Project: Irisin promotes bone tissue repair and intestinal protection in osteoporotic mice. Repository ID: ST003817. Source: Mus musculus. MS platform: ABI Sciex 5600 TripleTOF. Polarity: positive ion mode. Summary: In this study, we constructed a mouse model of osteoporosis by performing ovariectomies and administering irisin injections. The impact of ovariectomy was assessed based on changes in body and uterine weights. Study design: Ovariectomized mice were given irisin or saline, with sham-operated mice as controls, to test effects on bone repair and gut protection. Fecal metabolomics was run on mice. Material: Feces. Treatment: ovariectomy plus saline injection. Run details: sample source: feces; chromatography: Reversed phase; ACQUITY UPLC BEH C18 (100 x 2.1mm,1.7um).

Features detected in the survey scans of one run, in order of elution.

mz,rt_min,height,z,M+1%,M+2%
156.0767,3.53,8.0e5,-,-,-
332.1890,3.54,4.5e6,1,18,-
163.1329,3.54,3.5e6,1,10,-
309.2062,3.54,2.9e6,-,-,-
228.1595,3.54,2.8e6,2,26,-
210.1126,3.54,2.1e6,-,-,-
354.2252,3.54,2.0e6,2,34,-
724.4691,3.54,1.4e6,1,32,-
729.4243,3.54,1.2e6,1,29,-
306.2641,3.54,1.1e6,-,-,-
219.1542,3.54,1.1e6,-,-,-
327.2168,3.54,8.6e5,-,-,-
363.2385,3.54,8.3e5,-,-,-
185.1146,3.54,7.8e5,-,-,-
346.2590,3.55,6.3e6,1,16,-
345.2063,3.55,3.7e6,1,26,-
385.2122,3.55,2.2e6,1,18,-
363.2170,3.55,1.1e6,-,-,-
589.3023,3.55,8.8e5,1,31,-
107.0706,3.55,8.4e5,-,-,-
301.1547,3.55,7.5e5,-,-,-
146.0601,3.56,5.6e6,1,9,-
384.7515,3.56,9.7e5,2,52,-
265.1434,3.56,8.1e5,-,-,-
190.0863,3.56,6.9e5,-,-,-
406.2953,3.58,5.5e6,1,24,-
301.1186,3.58,1.8e6,-,-,-
237.1849,3.58,1.5e6,-,-,-
768.4946,3.58,1.2e6,1,32,-
292.2270,3.58,1.2e6,-,-,-
773.4503,3.58,7.3e5,-,-,-
299.0915,3.59,2.3e6,-,-,-
443.2179,3.59,1.9e6,1,33,-
376.2381,3.59,1.9e6,2,45,-
333.1447,3.59,1.7e6,-,-,-
435.2857,3.59,8.4e5,-,-,-
496.3041,3.60,2.1e6,1,22,-
234.1489,3.60,1.9e6,-,-,-
317.1497,3.60,1.2e6,-,-,-
263.1279,3.60,1.1e6,-,-,-
349.2586,3.60,8.0e5,-,-,-
415.2785,3.60,7.6e5,-,-,-
450.2966,3.61,5.0e6,1,24,-
347.2219,3.61,3.9e6,1,21,-
398.2516,3.61,1.7e6,2,46,-
406.7647,3.61,1.1e6,2,38,-
206.0812,3.61,9.7e5,-,-,-
812.5214,3.61,7.7e5,-,-,-
417.3326,3.62,1.8e6,-,-,-
110.5219,3.62,1.2e6,-,-,-
150.0914,3.62,1.0e6,-,-,-
196.0969,3.62,7.1e5,-,-,-
439.3171,3.64,6.1e6,1,28,-
516.2990,3.64,2.4e6,1,30,-
303.1343,3.65,3.7e6,1,20,-
335.1604,3.65,2.8e6,1,18,-
176.0707,3.65,2.4e6,-,-,-
190.0499,3.65,1.7e6,-,-,-
206.1904,3.65,1.5e6,-,-,-
420.2640,3.65,1.3e6,2,41,-
227.1279,3.65,1.2e6,-,-,-
209.1173,3.65,9.6e5,-,-,-
325.1759,3.65,9.4e5,-,-,-
428.7778,3.65,9.3e5,-,-,-
421.2584,3.65,9.2e5,-,-,-
130.0652,3.65,8.3e5,-,-,-
191.1068,3.65,7.7e5,-,-,-
411.1917,3.66,4.7e6,1,25,-
350.2540,3.67,7.1e6,1,19,-
336.2535,3.67,1.7e6,-,-,-
102.5358,3.67,1.2e6,-,-,-
334.2047,3.68,1.3e6,-,-,-
237.1486,3.68,1.0e6,-,-,-
442.2777,3.68,9.7e5,2,49,-
432.3322,3.68,9.5e5,-,-,-
472.2448,3.70,4.6e6,1,26,-
162.0914,3.70,2.2e6,-,-,-
111.0807,3.70,1.3e6,-,-,-
144.0808,3.70,9.2e5,-,-,-
352.2484,3.71,9.3e5,-,-,-
315.1228,3.72,1.6e6,-,-,-
155.0468,3.72,1.5e6,-,-,-
297.2215,3.72,1.5e6,-,-,-
110.5220,3.72,1.3e6,-,-,-
461.3000,3.72,1.0e6,-,-,-
351.2320,3.72,9.0e5,-,-,-
450.2678,3.72,7.4e5,-,-,-
421.3066,3.73,5.1e6,1,28,-
480.2781,3.73,5.0e6,1,27,-
498.2887,3.73,2.5e6,1,32,-
308.2222,3.73,2.4e6,-,-,-
271.0966,3.73,2.2e6,-,-,-
98.9846,3.73,1.8e6,-,-,-
416.3372,3.73,1.2e6,-,-,-
267.1382,3.74,3.7e6,1,21,-
423.2744,3.74,3.0e6,1,27,-
285.1487,3.74,1.7e6,-,-,-
436.2697,3.74,1.3e6,1,31,-
310.2378,3.74,9.1e5,-,-,-
543.3649,3.74,8.5e5,-,-,-
355.1180,3.74,8.0e5,-,-,-
232.2273,3.76,7.4e5,-,-,-
303.1705,3.77,3.2e6,1,21,-
397.3064,3.78,1.9e6,1,22,-
358.2049,3.78,9.9e5,-,-,-
138.0913,3.78,9.4e5,-,-,-
415.1869,3.78,6.9e5,-,-,-
383.1273,3.79,1.0e6,-,-,-
262.1077,3.81,3.9e6,1,15,-
216.1021,3.81,1.3e6,-,-,-
241.1437,3.81,7.6e5,-,-,-
139.0179,3.83,1.1e6,-,-,-
157.1224,3.83,8.9e5,-,-,-
320.2433,3.84,2.1e6,1,14,-
225.0151,3.84,1.8e6,-,-,-
514.2834,3.84,1.2e6,1,28,-
292.2272,3.84,7.6e5,-,-,-
152.0166,3.84,7.2e5,-,-,-
498.3253,3.85,3.4e6,1,28,-
393.3114,3.85,3.2e6,1,22,-
288.2535,3.85,1.5e6,-,-,-
259.0966,3.85,7.9e5,-,-,-
353.2326,3.85,7.6e5,-,-,-
180.1020,3.87,2.3e6,-,-,-
537.2119,3.87,1.5e6,-,-,-
305.1860,3.87,1.5e6,-,-,-
252.6354,3.87,1.5e6,2,32,-
442.3169,3.87,1.1e6,-,-,-
343.2633,3.87,8.2e5,-,-,-
317.3164,3.87,7.1e5,-,-,-
313.1073,3.88,3.1e6,1,17,-
327.1918,3.88,1.1e6,-,-,-
341.1499,3.88,8.7e5,-,-,-
248.1682,3.89,4.4e6,-,-,-
470.2290,3.89,1.3e6,1,25,-
231.1419,3.89,9.4e5,-,-,-
205.5492,3.89,9.1e5,-,-,-
375.2279,3.90,1.3e6,-,-,-
539.3329,3.90,9.7e5,-,-,-
454.3280,3.90,7.8e5,-,-,-
437.3018,3.93,2.3e6,1,27,-
464.2837,3.93,1.2e6,-,-,-
417.2751,3.93,1.0e6,-,-,-
219.1744,3.94,5.3e6,1,15,-
401.3377,3.94,4.7e6,1,24,-
393.2752,3.94,4.6e6,1,22,-
110.5219,3.94,1.5e6,-,-,-
355.1656,3.94,7.9e5,-,-,-
280.2272,3.94,7.4e5,-,-,-
360.2206,3.95,2.4e6,1,19,-
407.2906,3.95,2.3e6,1,24,-
94.0455,3.95,1.4e6,-,-,-
553.2827,3.95,1.1e6,1,30,-
494.3112,3.95,9.6e5,-,-,-
496.2733,3.95,7.2e5,-,-,-
496.3090,3.96,4.9e6,1,31,-
384.2856,3.96,1.3e6,-,-,-
535.0352,3.99,2.3e6,1,29,-
325.1550,3.99,1.6e6,-,-,-
99.0141,3.99,9.6e5,-,-,-
547.3278,3.99,6.9e5,-,-,-
327.2319,4.00,4.2e6,-,-,-
419.2906,4.00,2.4e6,-,-,-
549.3440,4.00,1.1e6,-,-,-
448.3050,4.00,1.0e6,-,-,-
259.2014,4.00,8.2e5,-,-,-
400.1473,4.00,8.0e5,-,-,-
196.1332,4.00,7.6e5,-,-,-
242.1387,4.01,2.2e6,-,-,-
334.2588,4.01,1.1e6,-,-,-
337.1070,4.01,9.3e5,-,-,-
345.2181,4.01,7.3e5,-,-,-
378.2637,4.02,7.0e5,-,-,-
309.0870,4.02,7.0e5,-,-,-
369.1811,4.04,1.1e6,-,-,-
435.3471,4.04,7.8e5,-,-,-
190.0862,4.04,7.1e5,-,-,-
359.2583,4.05,4.5e6,1,27,-
220.2060,4.05,3.6e6,1,15,-
387.1438,4.05,3.0e6,1,23,-
417.3354,4.05,2.2e6,1,29,-
341.2475,4.05,2.1e6,-,-,-
436.2361,4.05,1.1e6,-,-,-
219.1017,4.05,1.0e6,-,-,-
339.1229,4.05,9.8e5,-,-,-
327.1227,4.05,7.9e5,-,-,-
514.3199,4.05,7.1e5,-,-,-
557.3434,4.06,3.4e6,1,37,-
357.1334,4.06,2.1e6,1,24,-
210.0842,4.06,1.2e6,-,-,-
399.1440,4.07,2.5e6,-,-,-
333.1333,4.07,2.1e6,-,-,-
470.3259,4.07,1.9e6,-,-,-
242.2113,4.07,1.6e6,-,-,-
363.1440,4.07,1.6e6,-,-,-
432.2416,4.07,1.4e6,-,-,-
181.0859,4.07,1.3e6,-,-,-
271.6487,4.07,1.3e6,-,-,-
254.1902,4.07,1.2e6,-,-,-
265.1070,4.07,1.1e6,-,-,-
328.2350,4.07,1.0e6,-,-,-
247.2405,4.07,8.8e5,-,-,-
99.0139,4.07,8.7e5,-,-,-
489.3209,4.08,4.1e6,1,29,-
417.1544,4.08,3.8e6,1,24,-
331.1177,4.08,3.2e6,1,23,-
471.3098,4.08,3.0e6,1,34,-
453.2993,4.08,2.6e6,1,27,-
401.1598,4.08,2.4e6,1,21,-
385.1282,4.08,1.7e6,-,-,-
449.3262,4.08,1.5e6,-,-,-
315.2318,4.08,1.2e6,-,-,-
131.0491,4.08,1.0e6,-,-,-
216.1595,4.08,8.1e5,-,-,-
606.3743,4.08,8.1e5,-,-,-
217.0861,4.08,7.5e5,-,-,-
306.2425,4.10,6.4e6,1,19,-
413.3048,4.10,2.6e6,1,28,-
609.3284,4.10,1.5e6,1,41,-
466.3286,4.10,8.4e5,-,-,-
227.1277,4.10,8.1e5,-,-,-
561.3743,4.10,7.9e5,-,-,-
383.1127,4.10,7.1e5,-,-,-
253.1433,4.11,1.5e6,-,-,-
285.1121,4.11,1.4e6,-,-,-
158.1903,4.11,1.1e6,-,-,-
109.0226,4.11,1.1e6,-,-,-
325.1468,4.11,9.9e5,-,-,-
137.0597,4.12,7.2e6,-,-,-
167.0702,4.12,3.7e6,-,-,-
227.0913,4.12,2.1e6,-,-,-
435.1651,4.12,1.0e6,-,-,-
333.1806,4.12,8.5e5,-,-,-
464.2830,4.13,4.3e6,1,31,-
111.0393,4.13,4.3e6,-,-,-
193.0859,4.13,4.2e6,1,14,-
362.2358,4.13,2.2e6,-,-,-
179.0702,4.13,1.8e6,-,-,-
425.2895,4.13,1.7e6,-,-,-
161.0597,4.13,1.5e6,-,-,-
500.3044,4.13,1.4e6,-,-,-
482.2938,4.13,1.4e6,-,-,-
469.3521,4.13,1.4e6,-,-,-
527.3326,4.13,1.2e6,-,-,-
587.2865,4.13,1.1e6,-,-,-
611.3441,4.13,1.1e6,1,43,-
373.1285,4.13,1.1e6,-,-,-
276.1233,4.13,1.0e6,-,-,-
273.2212,4.13,8.9e5,-,-,-
523.3384,4.13,7.2e5,-,-,-
484.2444,4.13,6.9e5,-,-,-
154.9903,4.14,5.9e6,-,-,-
273.0756,4.14,5.3e6,1,18,-
589.3019,4.14,3.9e6,1,34,-
591.3176,4.14,3.5e6,1,40,-
545.3799,4.16,2.4e6,1,29,-
334.2951,4.16,1.6e6,-,-,-
361.2375,4.16,1.1e6,-,-,-
97.5148,4.16,1.0e6,-,-,-
225.0758,4.16,8.1e5,-,-,-
333.2060,4.16,7.8e5,-,-,-
403.3532,4.16,7.7e5,-,-,-
196.0967,4.16,7.1e5,-,-,-
363.2530,4.17,4.0e6,1,26,-
316.1576,4.17,6.9e5,-,-,-
498.2886,4.18,3.6e6,1,28,-
516.2989,4.18,2.3e6,-,-,-
480.2778,4.18,2.1e6,1,38,-
462.2674,4.18,1.2e6,-,-,-
320.2948,4.18,1.2e6,-,-,-
244.2271,4.19,2.4e6,-,-,-
450.2674,4.19,1.6e6,-,-,-
386.2361,4.19,1.1e6,-,-,-
643.2387,4.19,7.0e5,-,-,-
551.2272,4.20,2.3e6,1,37,-
347.2425,4.20,1.6e6,-,-,-
110.5219,4.20,1.4e6,-,-,-
99.0139,4.20,1.1e6,-,-,-
329.2320,4.20,1.0e6,-,-,-
399.3221,4.21,6.6e6,1,27,-
427.2668,4.21,7.9e5,-,-,-
229.1435,4.22,4.9e6,1,13,-
511.3376,4.22,4.8e6,1,29,-
341.2071,4.22,1.1e6,-,-,-
169.0859,4.22,1.0e6,-,-,-
172.2060,4.22,8.8e5,-,-,-
519.1646,4.22,8.8e5,-,-,-
503.2994,4.22,8.0e5,-,-,-
515.3688,4.22,7.8e5,-,-,-
562.4572,4.22,7.6e5,-,-,-
287.1854,4.22,7.4e5,-,-,-
401.2802,4.22,7.3e5,-,-,-
251.1255,4.22,7.1e5,-,-,-
377.2687,4.24,1.7e6,-,-,-
481.3637,4.24,8.9e5,-,-,-
420.2742,4.24,8.7e5,-,-,-
257.1570,4.24,7.3e5,-,-,-
613.2279,4.24,6.9e5,-,-,-
234.2217,4.25,8.5e5,-,-,-
271.0600,4.26,5.2e6,1,15,-
89.5072,4.26,4.0e6,-,-,-
375.2531,4.26,2.0e6,-,-,-
357.2426,4.26,1.3e6,-,-,-
334.2378,4.26,1.1e6,-,-,-
512.3038,4.26,1.1e6,-,-,-
537.2881,4.26,1.0e6,-,-,-
332.2793,4.26,7.8e5,-,-,-
321.2214,4.26,7.1e5,-,-,-
381.1332,4.27,4.5e6,1,26,-
309.1598,4.27,4.0e6,1,24,-
537.1758,4.27,3.4e6,1,30,-
317.1497,4.27,1.5e6,-,-,-
339.2319,4.27,1.5e6,-,-,-
543.3831,4.27,1.4e6,-,-,-
520.3069,4.27,1.2e6,-,-,-
876.6117,4.27,1.2e6,-,-,-
268.6393,4.27,9.2e5,-,-,-
487.1388,4.27,8.0e5,-,-,-
516.2745,4.27,7.3e5,-,-,-
177.0545,4.28,3.1e6,-,-,-
365.3164,4.28,2.2e6,-,-,-
525.3533,4.28,2.0e6,1,35,-
357.2789,4.28,1.8e6,-,-,-
273.1483,4.30,1.2e6,-,-,-
99.0139,4.30,8.9e5,-,-,-
112.0181,4.30,7.4e5,-,-,-
393.2633,4.30,6.9e5,-,-,-
333.2636,4.31,6.0e6,1,17,-
375.3217,4.31,2.1e6,-,-,-
411.3254,4.31,1.8e6,1,33,-
111.0205,4.31,1.6e6,-,-,-
331.0812,4.31,1.3e6,-,-,-
361.2848,4.32,6.7e6,1,23,-
359.3268,4.32,3.3e6,1,26,-
354.2511,4.32,1.6e6,-,-,-
382.1545,4.32,1.2e6,-,-,-
396.2206,4.32,6.9e5,-,-,-
244.1907,4.33,1.9e6,-,-,-
226.1800,4.33,1.7e6,-,-,-
504.2621,4.33,1.4e6,-,-,-
250.2166,4.33,1.2e6,-,-,-
349.2373,4.33,8.4e5,-,-,-
424.3050,4.33,8.3e5,-,-,-
299.1279,4.34,3.2e6,-,-,-
301.1068,4.34,2.8e6,-,-,-
244.6376,4.34,9.8e5,-,-,-
469.3526,4.34,8.3e5,-,-,-
370.2589,4.34,6.9e5,-,-,-
163.0753,4.36,3.0e6,-,-,-
265.1509,4.36,2.8e6,2,22,-
543.3639,4.36,2.5e6,1,26,-
416.2465,4.36,1.9e6,-,-,-
388.2548,4.36,1.7e6,-,-,-
568.3474,4.36,9.7e5,-,-,-
415.1386,4.36,7.5e5,-,-,-
551.3216,4.36,7.0e5,-,-,-
250.1120,4.37,3.8e6,-,-,-
260.2584,4.37,2.1e6,-,-,-
607.3125,4.37,2.0e6,1,35,-
295.2267,4.38,3.6e6,-,-,-
435.3220,4.38,1.6e6,-,-,-
348.2740,4.38,1.6e6,-,-,-
397.1281,4.38,1.5e6,-,-,-
452.3365,4.38,1.5e6,-,-,-
333.2424,4.38,8.3e5,-,-,-
353.2318,4.38,7.8e5,-,-,-
584.1979,4.38,7.7e5,-,-,-
213.1484,4.38,7.2e5,-,-,-
609.3281,4.39,2.3e6,1,37,-
425.2897,4.39,1.8e6,-,-,-
325.2006,4.39,1.2e6,-,-,-
368.2906,4.39,7.1e5,-,-,-
879.5277,4.40,1.7e6,-,-,-
977.4943,4.40,1.5e6,-,-,-
781.5606,4.40,1.3e6,1,65,-
994.5214,4.40,1.1e6,1,56,-
273.0328,4.40,7.8e5,-,-,-
126.1278,4.40,7.3e5,-,-,-
331.2267,4.42,4.7e6,1,29,-
307.1440,4.42,2.7e6,-,-,-
267.1952,4.42,1.2e6,-,-,-
267.1589,4.42,8.3e5,-,-,-
335.2212,4.42,8.0e5,-,-,-
413.2661,4.42,7.6e5,-,-,-
293.6503,4.43,4.6e6,-,-,-
249.1848,4.43,2.2e6,-,-,-
506.2780,4.43,1.6e6,-,-,-
423.2889,4.43,1.1e6,-,-,-
799.5714,4.44,6.9e6,1,51,17
469.3311,4.44,2.5e6,1,40,-
401.3370,4.44,2.3e6,-,-,-
343.1175,4.44,1.5e6,-,-,-
701.2587,4.44,1.4e6,-,-,-
365.2327,4.44,8.2e5,-,-,-
347.2217,4.44,8.0e5,-,-,-
276.1986,4.45,3.9e6,-,-,-
369.1333,4.45,3.6e6,1,23,-
163.0389,4.45,3.6e6,-,-,-
469.2946,4.45,2.8e6,-,-,-
95.0859,4.45,2.7e6,-,-,-
